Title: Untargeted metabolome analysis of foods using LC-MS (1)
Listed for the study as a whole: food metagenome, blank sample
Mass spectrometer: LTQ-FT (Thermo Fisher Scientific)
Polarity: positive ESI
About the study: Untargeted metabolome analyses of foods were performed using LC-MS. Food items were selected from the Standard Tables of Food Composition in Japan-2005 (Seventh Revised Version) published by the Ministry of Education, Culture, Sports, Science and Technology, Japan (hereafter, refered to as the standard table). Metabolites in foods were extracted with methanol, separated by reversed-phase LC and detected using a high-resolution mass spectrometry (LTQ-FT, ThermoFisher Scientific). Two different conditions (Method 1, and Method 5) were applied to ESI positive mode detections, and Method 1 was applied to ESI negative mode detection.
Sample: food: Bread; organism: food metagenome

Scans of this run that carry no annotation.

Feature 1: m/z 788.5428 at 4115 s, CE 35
464.235:2%,
603.993:81%,
604.734:100%,
675.659:2%,
699.064:5%,
758.204:4%,
771.531:2%

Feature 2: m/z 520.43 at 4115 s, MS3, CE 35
175.114:2%,
184.081:3%,
199.082:2%,
307.285:3%,
337.221:100%,
338.445:16%,
406.442:7%,
443.256:30%,
444.271:4%,
502.522:10%

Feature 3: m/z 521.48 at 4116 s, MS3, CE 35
163.388:6%,
184.097:6%,
185.175:7%,
199.225:7%,
204.346:6%,
245.233:6%,
264.259:6%,
337.286:16%,
338.186:100%,
348.367:5%,
407.634:7%,
443.431:11%,
444.367:42%,
477.088:11%

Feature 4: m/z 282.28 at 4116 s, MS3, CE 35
92.943:14%,
120.936:15%,
134.818:26%,
164.897:12%,
194.299:5%,
214.383:7%,
227.136:12%,
228.459:13%,
239.807:10%,
247.208:5%,
252.319:25%,
254.369:21%,
264.342:100%,
265.182:9%

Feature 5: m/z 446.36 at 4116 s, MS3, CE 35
326.310:15%,
368.407:7%,
380.427:3%,
392.500:2%,
410.449:12%,
428.433:100%

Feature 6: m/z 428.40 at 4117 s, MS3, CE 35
144.345:9%,
155.669:10%,
176.392:2%,
204.113:3%,
283.945:12%,
290.132:3%,
350.360:12%,
366.491:6%,
368.334:16%,
374.405:3%,
380.202:28%,
392.383:37%,
398.267:71%,
410.311:100%

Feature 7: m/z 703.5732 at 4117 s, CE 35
191.204:5%,
229.059:3%,
255.959:4%,
419.328:9%,
626.194:13%,
685.528:100%

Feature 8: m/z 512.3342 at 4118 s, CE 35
184.079:15%,
494.396:100%

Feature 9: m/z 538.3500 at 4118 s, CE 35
184.056:21%,
185.118:2%,
520.413:100%,
521.498:56%

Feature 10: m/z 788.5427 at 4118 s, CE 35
264.161:2%,
350.419:2%,
373.056:3%,
508.201:2%,
603.714:47%,
604.584:100%,
753.437:4%,
771.326:2%

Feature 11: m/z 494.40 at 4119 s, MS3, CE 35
180.888:5%,
184.107:3%,
237.134:2%,
281.161:4%,
311.358:100%,
417.366:18%,
476.462:7%

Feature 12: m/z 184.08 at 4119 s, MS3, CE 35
85.969:100%,
92.603:6%,
104.160:5%,
125.010:35%,
166.031:26%

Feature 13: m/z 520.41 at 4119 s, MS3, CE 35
163.092:6%,
181.085:6%,
184.118:5%,
198.990:2%,
245.243:6%,
263.201:5%,
301.102:3%,
307.252:11%,
319.630:3%,
337.370:100%,
338.281:14%,
443.294:43%,
444.263:4%,
502.319:19%

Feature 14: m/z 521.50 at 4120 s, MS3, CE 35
162.811:4%,
245.968:4%,
264.441:2%,
307.161:3%,
337.517:30%,
338.438:100%,
407.392:5%,
443.206:3%,
444.312:29%,
503.507:31%

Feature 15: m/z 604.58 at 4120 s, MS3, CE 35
199.165:20%,
220.423:18%,
248.001:18%,
265.398:59%,
266.317:100%,
320.171:9%,
413.692:15%,
530.408:20%

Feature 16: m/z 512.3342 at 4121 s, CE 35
184.013:17%,
494.521:100%

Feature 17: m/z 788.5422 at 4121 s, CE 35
263.289:2%,
489.573:2%,
603.625:64%,
604.636:100%,
691.050:4%,
691.923:2%,
753.335:3%

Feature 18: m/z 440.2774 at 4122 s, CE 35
184.121:23%,
422.345:100%

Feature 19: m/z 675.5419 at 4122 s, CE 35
249.301:17%,
260.001:45%,
475.524:13%,
526.069:67%,
539.206:25%,
613.932:64%,
657.502:100%

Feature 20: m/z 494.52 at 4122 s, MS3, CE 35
181.046:14%,
183.923:5%,
219.234:4%,
237.199:4%,
311.368:100%,
417.340:22%,
476.448:10%

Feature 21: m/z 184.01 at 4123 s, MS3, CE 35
60.037:11%,
85.953:100%,
104.046:8%,
125.113:36%,
165.783:15%

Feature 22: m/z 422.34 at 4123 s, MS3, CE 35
227.550:5%,
239.194:4%,
277.324:3%,
304.042:4%,
312.285:4%,
363.225:100%,
404.880:5%

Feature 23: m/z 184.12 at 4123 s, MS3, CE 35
60.138:15%,
71.103:7%,
85.955:100%,
124.964:32%

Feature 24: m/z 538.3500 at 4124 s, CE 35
184.037:16%,
519.927:10%,
520.543:100%

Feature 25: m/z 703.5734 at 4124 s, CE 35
488.090:4%,
508.323:2%,
626.485:8%,
676.484:5%,
685.508:100%

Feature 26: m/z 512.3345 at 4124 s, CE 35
184.064:19%,
494.412:100%

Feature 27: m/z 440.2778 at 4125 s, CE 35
184.088:22%,
422.301:100%

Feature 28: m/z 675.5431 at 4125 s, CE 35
300.264:20%,
333.099:6%,
341.201:9%,
387.330:6%,
435.938:8%,
500.334:9%,
501.739:17%,
534.620:25%,
558.434:8%,
598.580:17%,
601.703:7%,
611.603:12%,
640.540:8%,
657.467:100%

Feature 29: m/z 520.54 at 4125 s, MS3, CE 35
165.967:4%,
184.012:6%,
198.962:4%,
207.351:2%,
245.346:4%,
263.201:11%,
307.442:4%,
337.329:100%,
406.437:3%,
443.349:30%,
502.422:15%

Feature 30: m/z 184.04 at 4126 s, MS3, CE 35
59.802:6%,
85.886:100%,
124.944:13%,
166.145:5%
